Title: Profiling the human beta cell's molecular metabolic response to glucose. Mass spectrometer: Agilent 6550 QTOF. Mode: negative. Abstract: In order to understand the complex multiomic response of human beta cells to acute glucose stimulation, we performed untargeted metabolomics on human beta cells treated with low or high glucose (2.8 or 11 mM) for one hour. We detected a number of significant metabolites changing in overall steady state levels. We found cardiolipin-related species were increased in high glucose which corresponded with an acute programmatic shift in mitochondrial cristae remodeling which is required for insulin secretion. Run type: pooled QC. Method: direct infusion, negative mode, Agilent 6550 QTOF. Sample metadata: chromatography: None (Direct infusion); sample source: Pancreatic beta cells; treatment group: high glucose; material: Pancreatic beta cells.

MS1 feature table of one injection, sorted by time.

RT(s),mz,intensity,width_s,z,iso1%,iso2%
6,309.040,5.1e3,4,-,-,-
16,927.535,9.2e3,5,-,-,-
17,524.067,7.9e3,4,-,-,-
17,680.956,7.2e3,12,-,-,-
18,844.945,9.1e3,16,-,-,-
18,293.197,8.6e3,17,-,-,-
18,482.079,8.4e3,5,-,-,-
18,769.554,7.7e3,5,-,-,-
18,269.211,7.1e3,12,-,-,-
18,311.294,6.3e3,16,-,-,-
19,794.948,9.7e3,18,-,-,-
19,606.072,9.1e3,6,-,-,-
19,156.980,7.3e3,9,-,-,-
19,344.091,6.7e3,5,-,-,-
19,102.931,6.0e3,13,-,-,-
19,263.987,5.8e3,9,-,-,-
19,133.923,9.5e3,12,-,-,-
19,344.978,8.0e3,17,-,-,-
19,144.991,7.8e3,12,-,-,-
19,115.039,5.2e3,14,-,-,-
20,199.094,4.5e3,14,-,-,-
21,223.000,6.1e3,14,-,-,-
21,894.941,5.9e3,15,-,-,-
21,250.968,3.7e3,10,-,-,-
21,381.978,3.1e3,13,-,-,-
21,138.964,6.8e3,14,-,-,-
21,127.052,4.6e3,6,-,-,-
21,149.097,4.2e3,13,-,-,-
21,297.991,3.7e3,12,-,-,-
21,192.988,3.4e3,7,-,-,-
21,321.225,2.9e3,12,-,-,-
22,173.118,6.0e3,15,-,-,-
22,341.021,4.7e3,14,-,-,-
22,257.969,4.6e3,12,-,-,-
22,95.014,4.5e3,14,-,-,-
22,146.024,3.5e3,12,-,-,-
22,283.980,3.4e3,12,-,-,-
22,155.071,3.3e3,12,-,-,-
22,127.076,3.1e3,12,-,-,-
22,299.957,3.0e3,6,-,-,-
22,111.045,2.9e3,12,-,-,-
22,341.937,2.7e3,12,-,-,-
22,431.974,2.7e3,12,-,-,-
23,157.086,6.8e3,16,-,-,-
23,192.082,6.6e3,14,-,-,-
23,280.235,4.1e3,14,-,-,-
24,261.979,4.0e3,9,-,-,-
24,301.971,3.1e3,12,-,-,-
24,95.024,3.0e3,10,-,-,-
24,250.146,2.9e3,11,-,-,-
24,323.234,2.7e3,11,-,-,-
24,213.149,2.5e3,12,-,-,-
24,588.955,2.3e3,10,-,-,-
24,185.076,7.9e3,14,-,-,-
24,225.018,4.5e3,12,-,-,-
24,267.919,3.5e3,11,-,-,-
24,109.011,2.6e3,12,-,-,-
24,158.939,2.5e3,6,-,-,-
24,943.007,2.2e3,9,-,-,-
25,76.970,7.3e3,15,-,-,-
25,137.060,2.7e3,9,-,-,-
25,267.232,2.6e3,9,-,-,-
25,181.991,2.5e3,7,-,-,-
25,225.186,2.4e3,7,-,-,-
25,154.932,2.2e3,9,-,-,-
26,142.940,4.9e3,12,-,-,-
26,80.916,2.4e3,5,-,-,-
26,215.128,2.2e3,9,-,-,-
26,213.076,1.7e3,9,-,-,-
27,151.000,2.3e3,8,-,-,-
27,165.019,2.2e3,8,-,-,-
27,336.326,2.8e3,10,-,-,-
27,142.964,2.3e3,9,-,-,-
27,217.013,2.1e3,7,-,-,-
27,301.030,2.1e3,7,-,-,-
27,228.990,1.6e3,5,-,-,-
28,246.019,8.6e3,14,-,-,-
28,194.988,8.1e3,16,-,-,-
28,65.001,6.4e3,12,-,-,-
28,87.045,4.9e3,14,-,-,-
28,677.975,4.0e3,12,-,-,-
28,193.004,3.2e3,9,-,-,-
28,68.995,2.3e3,7,-,-,-
28,308.260,2.3e3,9,-,-,-
28,481.972,2.2e3,5,-,-,-
28,135.971,2.1e3,6,-,-,-
28,399.187,1.8e3,6,-,-,-
29,377.305,6.0e3,15,-,-,-
29,582.960,3.8e3,12,-,-,-
29,148.982,3.5e3,10,-,-,-
29,297.278,2.2e3,6,-,-,-
29,108.021,2.1e3,9,-,-,-
29,176.931,2.0e3,9,-,-,-
29,239.201,1.7e3,6,-,-,-
29,215.982,7.1e3,13,-,-,-
29,195.080,5.8e3,14,-,-,-
29,193.085,2.4e3,9,-,-,-
29,211.133,2.3e3,10,-,-,-
29,165.055,2.2e3,5,-,-,-
29,138.890,1.9e3,3,-,-,-
29,227.128,1.7e3,6,-,-,-
30,129.092,8.2e3,17,-,-,-
30,172.997,5.7e3,11,-,-,-
30,212.074,4.1e3,12,-,-,-
30,94.029,4.1e3,12,-,-,-
30,261.149,4.0e3,12,-,-,-
30,174.828,3.2e3,7,-,-,-
30,242.055,2.6e3,8,-,-,-
30,182.008,2.2e3,5,-,-,-
30,404.989,2.1e3,5,-,-,-
30,241.180,2.1e3,5,-,-,-
30,299.954,1.8e3,6,-,-,-
30,216.999,1.6e3,6,-,-,-
30,236.953,1.5e3,4,-,-,-
31,172.830,6.0e3,11,-,-,-
31,107.050,3.6e3,11,-,-,-
31,159.102,3.6e3,4,-,-,-
31,159.066,3.1e3,4,-,-,-
31,144.111,2.0e3,7,-,-,-
31,270.251,1.5e3,4,-,-,-
32,259.983,8.1e3,14,-,-,-
32,145.086,4.9e3,14,-,-,-
32,278.981,4.7e3,9,-,-,-
32,491.946,3.6e3,12,-,-,-
32,126.904,2.9e3,9,-,-,-
32,200.173,2.9e3,10,-,-,-
32,295.227,2.8e3,12,-,-,-
32,207.166,2.8e3,12,-,-,-
32,123.999,2.4e3,8,-,-,-
32,149.008,1.9e3,5,-,-,-
32,716.975,5.4e3,14,-,-,-
32,117.972,4.4e3,13,-,-,-
32,357.139,4.1e3,12,-,-,-
32,82.960,4.1e3,12,-,-,-
32,319.171,3.4e3,13,-,-,-
32,806.986,3.0e3,11,-,-,-
32,156.942,2.9e3,12,-,-,-
32,420.986,2.4e3,9,-,-,-
32,1039.923,2.0e3,4,-,-,-
42,839.556,8.8e3,4,-,-,-
44,482.078,9.7e3,4,-,-,-
44,305.076,9.4e3,6,-,-,-
44,162.942,7.8e3,7,-,-,-
45,606.072,9.4e3,6,-,-,-
45,101.924,8.5e3,4,-,-,-
45,771.563,7.0e3,5,-,-,-
45,400.099,7.0e3,4,-,-,-
45,662.099,6.1e3,5,-,-,-
47,536.229,3.9e3,4,-,-,-
48,1005.494,3.4e3,4,-,-,-
48,417.043,2.7e3,4,-,-,-
49,155.000,3.1e3,4,-,-,-
49,248.932,2.4e3,6,-,-,-
49,342.979,2.3e3,4,-,-,-
54,300.037,1.9e3,4,-,-,-
